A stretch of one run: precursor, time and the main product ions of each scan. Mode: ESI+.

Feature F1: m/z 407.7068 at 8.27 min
389.2115|100,
371.2503|60,
265.2234|48,
391.2678|33,
351.2522|31,
390.2083|29,
283.1413|27,
281.2076|18,
323.1822|16,
305.1766|15,
311.2246|15,
333.2221|15,
297.2100|14,
293.1945|14,
267.2653|13,
372.3085|12,
263.1465|11,
225.2182|11,
197.1786|11,
337.2352|11,
315.1530|11,
279.1452|11,
299.2249|11,
195.1786|10,
271.2457|10,
339.2123|10,
319.2598|10,
275.1871|9,
331.2625|9,
309.2507|9,
285.1317|9,
295.1571|9,
249.0867|9,
257.1858|9,
235.1991|8,
324.1938|8

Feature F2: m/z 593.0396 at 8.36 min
563.9661|100,
564.9413|63,
562.9689|55,
561.9507|50,
546.9686|43,
578.0037|29,
506.2397|24,
565.9904|22,
575.1536|21,
533.0277|20,
548.0093|19,
573.2171|18,
533.2390|18,
561.0213|16,
533.9076|16,
577.0003|10,
549.0965|10,
531.1676|10,
575.9500|9,
574.3389|9,
574.0602|9,
251.0905|8,
417.2979|8,
534.9099|8,
576.3442|8,
574.8301|8,
558.2629|7,
578.9316|7,
491.0850|6,
509.1326|6,
515.2806|6,
550.9360|6,
393.1775|6,
514.3030|6,
379.3069|6,
511.3166|6

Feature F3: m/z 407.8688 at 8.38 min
389.2609|100,
390.2781|28,
371.2552|25,
265.1024|18,
391.3470|16,
351.1459|15,
388.2488|15,
283.1327|15,
269.1465|15,
323.1988|14,
267.1973|14,
309.1562|14,
297.1772|13,
372.2149|10,
223.1259|10,
379.2261|10,
311.1808|10,
279.2083|9,
333.2049|9,
293.2411|8,
239.0960|8,
373.1991|8,
261.1616|8,
225.1568|7,
337.1891|7,
237.2038|7,
273.1424|7,
365.1468|6,
331.1760|6,
287.1864|6,
319.1611|6,
235.1386|6,
295.2015|6,
325.2549|6,
259.1177|6,
285.1094|6

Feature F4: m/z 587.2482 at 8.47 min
554.9690|100,
331.0276|89,
526.9945|61,
555.9553|26,
303.0020|21,
528.0001|20,
332.0509|18,
313.0410|7,
556.9177|5,
559.0004|5,
522.9476|4,
285.0687|4,
571.0466|4,
270.0536|3

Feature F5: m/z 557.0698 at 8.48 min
527.9855|100,
539.0151|83,
527.0465|41,
526.0528|38,
525.0414|32,
540.0449|32,
498.9787|27,
528.9889|19,
541.0747|14,
540.2861|13,
495.3215|12,
511.0912|11,
508.0180|11,
524.0297|9,
537.2521|8,
483.0925|8,
538.0480|8,
458.1979|8,
514.0164|8,
530.0103|7,
499.9225|7,
513.0225|7,
472.9911|6,
484.0354|6,
509.1319|6,
480.0529|6,
510.0377|5,
541.9929|5,
512.1057|5,
514.9794|5,
435.2469|5,
511.8846|4,
478.3441|4,
521.1599|4,
496.0479|4,
321.2699|4

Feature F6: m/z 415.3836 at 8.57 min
119.0858|100,
295.0827|28,
133.0698|19,
397.1628|15,
277.0638|10,
120.1235|9,
279.0818|8,
127.1035|7,
247.0114|6,
398.1861|6,
151.0392|5,
259.0707|5

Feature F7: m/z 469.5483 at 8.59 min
255.1425|100,
433.2815|83,
179.1365|79,
451.2725|76,
197.1472|56,
161.1453|43,
273.1640|42,
137.1779|36,
387.2006|28,
256.1884|24,
452.2460|24,
399.2553|22,
185.0865|22,
434.3447|21,
271.1453|16,
341.2794|15,
441.3303|15,
413.2513|15,
453.2383|13,
213.1343|11,
415.3156|11,
171.1133|9,
339.1913|9,
435.2545|8,
215.0881|8,
253.1181|8,
381.2421|8,
243.1201|7,
198.1109|7,
163.0886|7,
225.1164|6,
162.0963|6,
147.1269|6,
229.1572|6,
199.0668|6,
395.2533|6

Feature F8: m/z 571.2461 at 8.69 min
555.9965|100,
556.9493|33,
511.0183|31,
538.9967|19,
555.0690|17,
541.0011|17,
512.0586|13,
558.0103|8,
539.9720|7,
541.9955|5,
553.0507|4,
569.0566|4,
513.0398|4,
554.0895|3

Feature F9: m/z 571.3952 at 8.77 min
555.9956|100,
556.9849|35,
511.0451|31,
539.0182|17,
512.0359|11,
541.0061|10,
555.1277|9,
540.0115|8,
558.0104|8,
542.0172|5,
513.0338|4

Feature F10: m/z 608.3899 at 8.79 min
393.2845|100,
411.2726|90,
394.2761|36,
412.2972|29,
295.2120|24,
589.2362|20,
395.3170|10,
590.2671|8,
296.1487|7,
375.3266|7,
576.9423|6,
281.1440|6,
294.0499|5,
313.2408|4,
285.2073|4,
376.2853|4,
477.2950|3

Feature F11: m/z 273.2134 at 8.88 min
242.9974|100,
257.9289|79,
254.1236|56,
245.1813|28,
212.9593|18,
271.1472|16,
144.0777|13,
177.0532|13,
259.0525|13,
254.9990|12,
253.1140|12,
143.1783|11,
255.1468|11,
226.1774|10,
161.1471|9,
227.0834|9,
235.1235|8,
193.1776|7,
244.0210|7,
242.1376|7,
254.3125|6,
230.1821|5,
233.0845|4,
249.8334|4

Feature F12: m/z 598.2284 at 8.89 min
568.9963|100,
554.9429|57,
569.9443|46,
555.9244|30,
551.9452|13,
579.9402|13,
556.9577|11,
582.9407|10,
581.0227|9,
567.9795|9,
570.9889|8,
578.9727|7,
553.0049|6,
595.9164|6,
529.9630|6,
538.8936|5,
553.9612|5,
583.8719|4,
567.0145|4,
581.3181|4,
550.8519|4,
344.9579|4,
437.2280|4,
537.0391|3,
515.1007|3,
563.8655|3

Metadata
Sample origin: Fungi
MS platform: amaZon X
Preparation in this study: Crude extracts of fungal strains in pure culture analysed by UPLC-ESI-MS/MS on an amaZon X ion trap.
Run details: method: UPLC-ESI-MS/MS, amaZon X; material: crude extract of pure fungal culture; setting: root endosphere isolate
Project: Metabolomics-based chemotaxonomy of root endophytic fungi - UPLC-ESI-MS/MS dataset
